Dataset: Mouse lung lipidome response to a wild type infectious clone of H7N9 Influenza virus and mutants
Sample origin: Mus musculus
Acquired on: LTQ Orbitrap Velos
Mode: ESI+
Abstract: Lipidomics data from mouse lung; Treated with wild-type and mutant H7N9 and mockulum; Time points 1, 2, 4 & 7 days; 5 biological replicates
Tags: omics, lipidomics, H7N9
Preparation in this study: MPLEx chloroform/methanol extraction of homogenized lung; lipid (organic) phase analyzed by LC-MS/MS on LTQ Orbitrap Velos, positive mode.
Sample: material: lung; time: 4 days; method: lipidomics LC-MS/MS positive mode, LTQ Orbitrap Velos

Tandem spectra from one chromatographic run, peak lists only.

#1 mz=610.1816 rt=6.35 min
Ion m/z	intensity
149.0440	19
167.0546	4
221.0829	28
225.0418	3
239.0934	16
266.9981	4
268.9760	2
281.0497	16
285.0080	39
299.0601	21
344.9742	6
355.0678	100
400.9824	13
415.0346	9
418.9936	6
425.3239	3

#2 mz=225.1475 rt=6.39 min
Ion m/z	intensity
81.1022	4
95.0159	2
111.1053	8
135.1711	2
137.1765	9
147.1732	7
151.0626	23
153.1967	5
155.1343	4
167.1476	3
169.1803	7
183.0076	3
184.0230	2
189.1060	17
193.1027	10
197.1954	5
207.1302	100
207.9645	5
208.9501	4

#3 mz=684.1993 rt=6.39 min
Ion m/z	intensity
114.9337	2
130.8295	2
134.9221	2
149.0440	30
149.1416	3
167.0549	7
221.0831	33
223.0613	3
225.0412	30
239.0933	15
239.7722	2
266.9967	4
281.0492	12
285.0080	25
285.2103	2
299.0596	12
341.0160	59
342.9967	3
355.0675	59
359.0266	100
373.8190	2
400.9829	11
415.0274	3
418.9937	4
429.0865	29
445.9554	3
474.9999	5
536.8191	2

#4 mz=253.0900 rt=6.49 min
Ion m/z	intensity
81.1142	2
121.0141	3
123.1112	8
125.1024	2
127.1243	4
137.1046	5
141.1491	9
151.1605	3
153.1055	2
155.1453	2
165.0728	4
175.0195	6
177.1514	5
193.1068	9
195.1052	43
195.8506	3
197.1818	10
207.1891	11
211.0408	35
217.1909	19
221.2291	4
225.1610	6
235.1167	100
236.0393	12

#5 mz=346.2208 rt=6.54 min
Ion m/z	intensity
113.0161	68
183.1566	3
241.0819	3
283.2278	12
286.0207	2
301.1550	100
304.1477	2
310.2777	3
328.3502	12
329.3122	15

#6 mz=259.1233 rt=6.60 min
Ion m/z	intensity
75.9613	4
81.1112	8
99.0927	5
117.0270	10
137.1717	10
140.0960	6
149.1475	15
151.0938	11
153.1925	13
161.0992	13
171.1932	5
175.0926	28
181.2178	20
185.1404	12
197.1056	6
199.0298	60
201.2088	15
203.1401	100
214.2400	14
216.7633	21
217.7718	18
223.1461	10
227.0634	22
231.1604	5
232.1945	12
239.0725	6
241.1478	87
242.2291	37

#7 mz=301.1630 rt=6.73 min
Ion m/z	intensity
93.9730	2
101.9631	2
171.0823	2
171.1141	2
173.1318	5
187.1115	3
191.0444	4
198.8930	4
240.2307	100
283.0758	4
283.1646	4
283.2052	7

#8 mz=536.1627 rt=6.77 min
Ion m/z	intensity
104.1065	2
147.0649	3
149.0442	54
167.0546	12
184.0726	4
221.0833	12
223.0628	9
225.0416	5
239.0942	6
281.0500	78
299.0606	100
326.9645	6
341.0167	10
344.9747	21
355.0691	3
359.0271	15
415.0349	46
503.1047	3

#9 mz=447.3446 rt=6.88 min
Ion m/z	intensity
99.1338	13
141.1596	40
149.0170	6
243.1859	3
273.2082	4
289.2083	65
293.2284	2
307.2168	34
311.1220	3
342.7845	6
366.3170	2
381.0521	2
384.0802	7
387.2367	11
388.6583	3
401.2889	4
402.2654	7
403.2815	7
411.2476	5
412.1834	4
429.2254	18
430.0183	6
431.0901	100
432.0295	2

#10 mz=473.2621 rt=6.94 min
Ion m/z	intensity
302.2714	9
303.2880	11
337.3602	19
341.4214	29
356.3603	10
367.2111	15
368.3683	12
369.3130	11
376.4217	12
382.0550	13
385.2887	11
392.3914	15
398.0597	12
399.3807	18
400.4042	33
410.3623	47
411.0162	10
413.1328	22
415.0640	44
420.1953	9
428.2846	100
429.2232	16
438.4780	15
443.3049	12
455.3288	76
456.3457	21
457.0153	16
464.8527	13

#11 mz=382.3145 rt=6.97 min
Ion m/z	intensity
103.0757	100
110.1106	3
137.0995	3
149.1203	3
175.0468	43
203.1873	2
229.1191	2
282.2767	2
283.2280	4
293.7096	4
295.1736	3
297.1762	2
301.2985	3
314.2908	2
321.9295	4
323.2578	7
324.3279	2
325.2666	2
329.3976	6
337.1710	47
338.2529	3
339.0392	6
340.9912	5
346.3337	7
347.3822	20
350.3531	6
364.2269	53
365.4358	27

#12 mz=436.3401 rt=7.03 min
Ion m/z	intensity
229.0076	4
230.0374	2
323.9527	2
324.9814	2
373.2007	3
376.1544	6
377.2022	3
380.0426	3
391.2246	100
392.2822	23
401.3274	2
418.1885	12
419.2991	3

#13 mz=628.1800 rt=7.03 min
Ion m/z	intensity
95.0853	5
109.1004	2
119.0853	3
341.3031	16
342.3072	3
422.9976	5
555.0914	45
611.1530	100

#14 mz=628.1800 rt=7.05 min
Ion m/z	intensity
341.3045	40
342.3581	10
565.4907	3
611.1887	100

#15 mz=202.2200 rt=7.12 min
Ion m/z	intensity
97.0279	4
112.0773	2
112.9033	3
128.1103	3
142.0811	100
155.0372	2
160.0399	11
160.9739	14
174.0958	2
184.1984	50
185.0006	49

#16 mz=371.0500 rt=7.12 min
Ion m/z	intensity
116.9674	13
159.0135	2
192.8960	2
195.0348	100
268.9485	7
285.0085	2
310.9954	10
329.0056	11
353.0414	4
355.0686	3
371.0526	6

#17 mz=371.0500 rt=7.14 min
Ion m/z	intensity
111.0501	6
128.9625	29
147.0317	35
149.1360	2
195.0596	12
241.2260	37
247.2737	3
253.1185	4
259.1914	100
268.2521	14
268.9407	6
281.2464	4
283.1266	10
285.9022	2
287.0466	2
295.0666	8
311.1183	13
313.0510	2
325.3376	7
326.2784	14
328.9895	74
339.2322	4
352.3596	7
353.2625	31
354.2441	4
355.0967	74

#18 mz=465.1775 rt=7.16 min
Ion m/z	intensity
255.1485	2
258.9808	4
331.2074	3
377.1699	3
387.2112	66
387.9233	3
409.1321	77
420.1441	2
433.2006	100
434.1032	4
447.4108	7
448.1350	6

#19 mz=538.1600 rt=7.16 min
Ion m/z	intensity
149.0440	100
150.0424	11
151.0408	26
167.0543	20
169.0510	6
184.0728	6
221.0831	13
223.0632	11
224.0659	4
225.0429	6
227.0371	5
281.0493	60
282.0490	20
283.0464	70
299.0602	73
300.0609	34
301.0571	83
328.9613	15
331.1282	15
343.0152	11
344.9739	15
345.9741	11
346.9716	35
361.0249	16
387.1920	8
416.0312	5
417.0312	27
433.1500	11

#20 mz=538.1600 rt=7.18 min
Ion m/z	intensity
281.0007	9
281.9849	4
283.0446	10
465.2189	10
475.2785	2
493.2909	5
505.1932	32
520.5194	16
521.1503	100

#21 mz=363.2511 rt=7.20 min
Ion m/z	intensity
99.0765	46
148.9999	23
156.1704	2
188.1703	2
195.1134	5
206.9991	3
223.0996	2
247.0607	100
265.1438	24
281.0531	3
282.1052	3
287.0820	4
300.1822	2
303.2212	7
305.2134	5
318.1861	9
319.2068	5
321.3207	7
327.2978	9
331.2050	5
335.3122	3
337.0271	3
345.2508	54
346.2219	9

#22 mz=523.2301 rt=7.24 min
Ion m/z	intensity
152.1927	4
165.1886	4
331.3069	4
337.3510	4
338.3954	7
352.2784	6
407.3783	4
409.2511	9
434.3381	4
441.2958	4
447.0598	8
449.3504	4
459.4800	6
460.3633	8
462.3980	5
463.2355	21
464.3898	10
465.2224	100
466.2083	10
467.3902	6
477.2686	9
478.2962	7
487.3984	10
491.3332	4
504.3476	30
505.2759	69
506.3159	6
514.3119	7

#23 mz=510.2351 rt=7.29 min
Ion m/z	intensity
313.1192	2
321.0276	3
331.1293	57
369.1814	9
377.0902	26
387.1919	69
409.1162	20
433.1521	100
447.1678	3
465.1782	54

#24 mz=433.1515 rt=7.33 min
Ion m/z	intensity
215.1148	6
223.0299	5
244.9757	6
271.2206	4
279.1106	18
321.0113	36
322.9901	7
335.1525	17
347.0692	4
377.1068	100
387.2193	45
388.2057	71
415.2360	4
433.1577	17

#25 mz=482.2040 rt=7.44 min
Ion m/z	intensity
113.0397	3
131.1072	3
139.1458	2
167.1514	2
185.0549	4
235.2540	3
352.3120	6
379.2812	2
385.4162	3
388.1161	3
397.1744	3
401.3031	5
404.4125	2
419.3947	17
422.3431	5
426.3486	2
436.1903	4
437.3292	36
438.3306	2
440.1227	2
446.2660	7
447.2221	3
456.4339	2
464.2485	47
465.2415	100
466.1516	6

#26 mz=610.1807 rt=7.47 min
Ion m/z	intensity
128.1061	4
149.0439	17
167.0541	3
221.0828	26
225.0414	3
239.0932	12
266.9968	4
281.0494	15
285.0079	30
299.0598	17
344.9734	4
355.0676	100
400.9825	12
415.0344	8
418.9932	6
425.3251	3

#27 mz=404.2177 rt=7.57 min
Ion m/z	intensity
99.0966	7
100.1238	12
153.1733	7
157.0796	9
169.1072	14
182.9323	8
191.1740	7
202.2021	6
203.1847	12
223.0093	11
257.2202	8
274.2664	14
285.1289	9
291.1906	8
307.0509	10
319.2094	12
323.1284	17
325.1711	14
332.2754	7
341.2442	91
344.0436	10
359.2535	91
360.2068	14
369.2749	7
372.2000	15
386.2488	100
387.2316	35
404.2157	8

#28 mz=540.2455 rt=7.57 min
Ion m/z	intensity
179.0457	3
181.0251	4
195.0406	4
209.0560	2
283.1078	4
313.1186	14
369.1810	35
383.0637	2
439.1259	59
495.1879	100

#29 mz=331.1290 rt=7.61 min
Ion m/z	intensity
83.0376	8
101.0587	3
174.9393	56
181.0597	5
227.0324	8
231.0628	37
252.9809	15
254.9974	9
268.2197	2
271.1377	8
275.0720	100
295.2390	2
313.2039	25

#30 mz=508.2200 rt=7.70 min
Ion m/z	intensity
122.0860	21
387.1927	2
421.3147	14
445.2503	8
448.0377	4
463.1684	100
464.1333	3
465.2616	4
490.3067	13
491.2724	4

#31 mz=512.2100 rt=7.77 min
Ion m/z	intensity
100.1119	8
101.0593	4
133.0847	5
184.0733	5
224.8350	3
299.8684	3
331.1286	12
332.1323	33
333.1345	38
359.0183	3
365.6524	4
371.1869	7
377.0901	3
378.0940	9
379.0951	25
387.1917	8
388.1957	17
389.1966	62
410.1189	12
411.1210	19
433.1520	6
434.1560	19
435.1575	100
466.1815	8
467.1834	54
477.2933	3
482.0812	3
485.2617	3

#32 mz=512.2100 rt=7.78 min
Ion m/z	intensity
449.3855	4
466.2393	17
467.1978	100
467.8112	4
494.3818	3
495.2883	18

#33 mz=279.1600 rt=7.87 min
Ion m/z	intensity
95.1276	17
109.0514	12
123.0582	16
137.0130	20
147.0729	4
148.9646	20
151.1107	25
163.1170	7
165.0976	15
167.1482	6
173.0784	5
177.1473	8
179.0385	12
181.0608	11
183.1487	4
187.0625	5
191.0863	6
195.0862	20
205.0031	100
209.0758	23
219.1644	10
223.0939	24
237.2059	8
243.1654	39
244.0218	4
247.1379	4
261.1563	85
262.1286	6

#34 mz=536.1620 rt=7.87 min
Ion m/z	intensity
147.0645	4
149.0440	58
167.0544	12
184.0721	5
221.0829	13
223.0619	11
225.0416	4
239.0933	5
281.0495	77
299.0600	100
326.9640	7
341.0158	11
344.9742	22
355.0689	2
359.0263	14
415.0342	45

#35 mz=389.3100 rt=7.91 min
Ion m/z	intensity
85.0921	14
144.1307	3
144.9954	17
146.0283	6
191.1726	4
192.0935	3
209.2257	8
210.1967	7
227.1841	4
228.1939	4
311.2243	10
312.2449	27
326.2987	2
329.1670	19
330.2161	33
331.0883	7
332.0798	30
333.1095	100
344.2016	6
371.1606	10
372.1738	3

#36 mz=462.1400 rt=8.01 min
Ion m/z	intensity
100.1120	13
101.9769	4
149.0440	6
206.7634	4
220.7785	4
246.0971	4
321.8853	4
331.1291	15
341.0156	10
341.3052	6
359.0274	12
370.9237	4
387.1912	9
405.1214	18
406.1243	100
434.4742	4

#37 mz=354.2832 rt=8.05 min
Ion m/z	intensity
103.0110	100
175.0637	72
309.1946	7
336.3227	9
337.2378	37

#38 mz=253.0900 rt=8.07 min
Ion m/z	intensity
123.0520	2
137.1411	3
141.1472	12
147.0775	3
149.1157	4
151.1810	4
161.1971	2
165.1896	5
167.1223	4
169.0396	8
175.0916	9
177.0095	4
179.1456	4
183.1257	4
191.1717	3
192.9007	10
195.0601	27
197.1254	13
207.1731	19
207.9875	3
210.9783	47
211.8724	3
217.1802	28
221.1502	7
225.1655	2
235.1476	100
235.8445	10

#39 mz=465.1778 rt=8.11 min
Ion m/z	intensity
331.1350	3
377.1700	2
387.2267	66
408.2201	3
409.1293	28
420.3837	2
433.1704	100
447.2390	5
448.2287	4

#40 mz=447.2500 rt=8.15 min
Ion m/z	intensity
85.0827	11
99.1231	14
141.0539	47
149.1693	6
225.0011	2
273.2449	18
289.1537	52
303.2238	2
307.1045	26
342.9840	7
345.0195	2
366.3764	3
371.0490	3
384.3422	5
387.0957	3
388.0818	2
389.0128	3
391.2058	10
401.2167	7
402.2098	4
403.2033	3
411.1551	3
429.2061	25
430.3724	17
431.0760	100
432.1426	2

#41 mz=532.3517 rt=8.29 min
Ion m/z	intensity
319.1075	6
375.1701	100
431.2323	58
487.2944	16
532.3513	2

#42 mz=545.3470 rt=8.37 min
Ion m/z	intensity
214.9435	11
279.3062	6
301.2712	6
353.1591	9
357.1088	7
383.2155	8
394.3214	7
404.3664	7
413.2079	7
423.9587	9
424.9887	8
429.3751	8
447.4606	10
457.4298	10
462.2788	9
464.3600	13
468.0847	6
482.2325	17
484.7736	7
485.4378	16
487.2896	25
499.4174	8
500.4309	19
509.0706	9
511.3570	6
523.8807	7
527.3240	100
528.4810	39

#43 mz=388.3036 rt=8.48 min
Ion m/z	intensity
85.0677	28
137.1606	4
144.1622	6
145.0095	38
163.0268	32
221.1512	31
225.1550	6
227.2396	6
255.1766	5
267.1134	4
269.2849	4
283.1528	7
297.1671	10
303.3120	3
311.2840	51
312.2602	5
313.2461	5
325.2889	41
329.2462	83
330.1315	4
331.2473	14
332.2030	33
343.1325	100
343.7903	4
352.1340	5
353.0608	6
370.3481	23
371.3428	35

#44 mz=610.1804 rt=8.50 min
Ion m/z	intensity
149.0439	16
167.0542	3
221.0829	27
239.0933	13
266.9970	5
281.0494	13
285.0079	32
299.0601	19
344.9747	5
355.0677	100
400.9822	13
415.0343	8
418.9919	7
425.1100	5
425.3229	3
481.1720	9
489.0524	2

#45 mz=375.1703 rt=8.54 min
Ion m/z	intensity
263.0453	50
319.1078	100
375.1702	52

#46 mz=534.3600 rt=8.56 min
Ion m/z	intensity
169.2049	2
184.0713	3
285.9113	3
311.0722	2
354.7818	2
362.1387	2
375.1707	8
376.1733	48
377.1763	59
415.6868	2
431.2304	5
432.2356	44
433.2383	100
488.2979	9
489.3009	82
534.3581	26

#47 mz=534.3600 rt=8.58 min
Ion m/z	intensity
432.2998	9
433.2605	18
487.4749	2
488.3737	26
489.3292	100
490.0290	7

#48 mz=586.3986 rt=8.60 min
Ion m/z	intensity
239.1736	4
281.3303	4
291.2459	3
343.1473	3
355.1882	4
387.1626	4
412.3162	4
431.1883	19
437.4599	3
449.2934	5
469.3406	4
482.3394	3
487.3140	100
494.2402	5
505.4031	15
523.3843	43
526.3303	18
527.3360	5
529.1754	4
541.3473	25
545.3046	7
550.3727	14
551.2933	7
552.4313	3
568.2719	67
569.4191	41
577.4440	4
578.1469	3

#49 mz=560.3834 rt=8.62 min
Ion m/z	intensity
177.1907	9
184.0883	10
249.0376	6
267.2591	7
355.3736	7
381.2579	7
387.1387	13
388.3040	10
391.3475	8
409.3356	7
425.1252	6
460.4100	11
461.3367	9
462.3705	9
475.2940	6
479.2554	18
483.2527	9
487.4565	20
497.3343	54
500.3806	23
514.4490	7
515.3614	50
516.9568	21
524.3000	25
525.0885	6
542.3299	100
543.4814	52
551.9837	11

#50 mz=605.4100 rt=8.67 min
Ion m/z	intensity
265.2339	4
546.4004	16
547.3543	100
587.3498	2

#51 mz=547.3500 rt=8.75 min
Ion m/z	intensity
165.0153	3
317.8013	3
341.0856	4
362.3068	23
371.2683	4
375.3001	5
405.3775	5
431.3594	4
432.3362	5
447.2663	4
448.2536	6
449.2978	4
459.2839	3
466.3829	3
484.3794	6
487.2875	36
488.2898	13
489.2650	9
490.3564	3
491.3032	7
502.3552	100
503.3206	8
515.1724	29
517.1856	4
528.6089	4
529.3356	51
530.3967	81
547.3504	23
